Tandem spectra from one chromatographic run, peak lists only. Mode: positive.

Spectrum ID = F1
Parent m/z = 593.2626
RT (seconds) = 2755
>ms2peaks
moz=177.1813; i=15
moz=221.0913; i=23
moz=229.8259; i=17
moz=273.8028; i=20
moz=309.3177; i=11
moz=313.3115; i=12
moz=319.9559; i=22
moz=341.7810; i=26
moz=353.3976; i=9
moz=357.1833; i=15
moz=363.9229; i=30
moz=385.7320; i=9
moz=459.2204; i=12
moz=472.3163; i=20
moz=481.0232; i=100
moz=481.8768; i=9
moz=548.9785; i=20
moz=571.1000; i=23

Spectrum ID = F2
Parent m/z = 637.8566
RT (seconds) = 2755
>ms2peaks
moz=229.7455; i=4
moz=251.7781; i=6
moz=273.7825; i=4
moz=295.8709; i=5
moz=341.2104; i=4
moz=355.7984; i=4
moz=378.0338; i=6
moz=399.8513; i=5
moz=422.0008; i=4
moz=502.8634; i=15
moz=503.5912; i=15
moz=576.1389; i=4
moz=585.2610; i=5
moz=606.9827; i=4
moz=619.4379; i=4
moz=620.6415; i=6
moz=629.1717; i=100
moz=630.1429; i=9

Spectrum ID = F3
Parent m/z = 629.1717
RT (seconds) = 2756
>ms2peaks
moz=133.1060; i=9
moz=177.1813; i=12
moz=207.7818; i=9
moz=221.1855; i=32
moz=221.9209; i=13
moz=243.3083; i=11
moz=265.2061; i=15
moz=273.8288; i=22
moz=333.6565; i=18
moz=355.9295; i=27
moz=377.6546; i=32
moz=378.3774; i=9
moz=399.7519; i=9
moz=494.6033; i=22
moz=502.9539; i=100
moz=584.9499; i=16
moz=585.6454; i=11
moz=607.3917; i=24

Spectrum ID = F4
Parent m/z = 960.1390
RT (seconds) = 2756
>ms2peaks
moz=235.0355; i=10
moz=939.7921; i=100
moz=940.7573; i=84
moz=941.7479; i=31
moz=942.6770; i=5

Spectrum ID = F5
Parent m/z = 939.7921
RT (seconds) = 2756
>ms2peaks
moz=217.0331; i=23
moz=235.0155; i=100
moz=291.1680; i=11
moz=339.3479; i=19
moz=357.3478; i=19
moz=389.6637; i=14
moz=435.4318; i=34
moz=436.2397; i=13
moz=505.4139; i=26
moz=515.4660; i=20
moz=571.4295; i=100
moz=572.3666; i=43
moz=585.4666; i=12
moz=589.4402; i=52
moz=641.5817; i=71
moz=642.2894; i=17
moz=659.4192; i=35
moz=922.8155; i=16

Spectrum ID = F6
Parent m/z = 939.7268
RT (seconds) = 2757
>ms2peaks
moz=217.0166; i=16
moz=235.1132; i=75
moz=239.2434; i=6
moz=305.2261; i=6
moz=355.3413; i=13
moz=357.2043; i=13
moz=410.6588; i=9
moz=435.4254; i=35
moz=505.4642; i=24
moz=515.4327; i=12
moz=571.4850; i=100
moz=572.5279; i=8
moz=585.4773; i=13
moz=589.3594; i=49
moz=641.5456; i=47
moz=659.5753; i=17
moz=919.8122; i=18
moz=937.7477; i=11

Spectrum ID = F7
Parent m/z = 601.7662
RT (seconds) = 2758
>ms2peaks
moz=341.7712; i=4
moz=357.2705; i=3
moz=364.0230; i=8
moz=407.8136; i=4
moz=481.1087; i=22
moz=482.0612; i=4
moz=548.9343; i=4
moz=549.6536; i=5
moz=571.2586; i=3
moz=583.3655; i=6
moz=585.2701; i=4
moz=591.1895; i=6
moz=592.9042; i=100
moz=593.6721; i=56

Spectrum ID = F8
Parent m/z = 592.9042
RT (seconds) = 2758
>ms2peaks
moz=199.1822; i=7
moz=221.1627; i=14
moz=243.1860; i=8
moz=251.8004; i=15
moz=265.2268; i=10
moz=273.6938; i=12
moz=309.1744; i=6
moz=319.7029; i=13
moz=341.9935; i=22
moz=357.1865; i=9
moz=363.9233; i=19
moz=385.9032; i=12
moz=408.0143; i=8
moz=458.9563; i=10
moz=472.3791; i=19
moz=481.0141; i=100
moz=549.1825; i=15
moz=571.0400; i=14

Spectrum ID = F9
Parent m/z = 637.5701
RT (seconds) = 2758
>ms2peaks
moz=229.8915; i=6
moz=251.8100; i=7
moz=273.8560; i=10
moz=295.6825; i=7
moz=355.9760; i=11
moz=377.8345; i=10
moz=385.2942; i=7
moz=400.0208; i=12
moz=421.9000; i=6
moz=503.0876; i=52
moz=504.0094; i=6
moz=584.9901; i=7
moz=585.6567; i=7
moz=607.0132; i=9
moz=607.7154; i=6
moz=620.3521; i=5
moz=629.0111; i=100
moz=629.6651; i=45

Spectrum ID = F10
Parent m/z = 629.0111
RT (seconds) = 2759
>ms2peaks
moz=133.1513; i=7
moz=177.1917; i=17
moz=221.0207; i=13
moz=251.7461; i=25
moz=265.2214; i=9
moz=273.9746; i=10
moz=317.6541; i=8
moz=326.3392; i=9
moz=333.7134; i=8
moz=353.1578; i=8
moz=355.8115; i=21
moz=377.9161; i=22
moz=385.3866; i=13
moz=494.3918; i=24
moz=502.9973; i=100
moz=584.9924; i=28
moz=607.1340; i=33
moz=608.5334; i=8

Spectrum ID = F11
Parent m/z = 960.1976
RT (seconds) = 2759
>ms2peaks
moz=235.0283; i=13
moz=939.7209; i=100
moz=940.7501; i=96
moz=941.6899; i=40
moz=942.7538; i=6

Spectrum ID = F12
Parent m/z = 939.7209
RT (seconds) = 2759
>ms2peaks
moz=217.0643; i=21
moz=235.0580; i=100
moz=290.9766; i=9
moz=405.3685; i=9
moz=407.2703; i=16
moz=408.4816; i=14
moz=435.3299; i=38
moz=436.4494; i=38
moz=515.3040; i=21
moz=571.4427; i=76
moz=572.5463; i=32
moz=585.4313; i=26
moz=586.6523; i=20
moz=589.4305; i=39
moz=641.5153; i=53
moz=642.4048; i=22
moz=659.4313; i=17
moz=660.4861; i=17

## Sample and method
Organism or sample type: Halococcoides cellulosivorans
Instrument: LTQ XL
Setting: hypersaline lake isolate
Material: archaeal biomass lipid extract
Study: Lipidome of archaea From Hypersaline Lakes2
Repository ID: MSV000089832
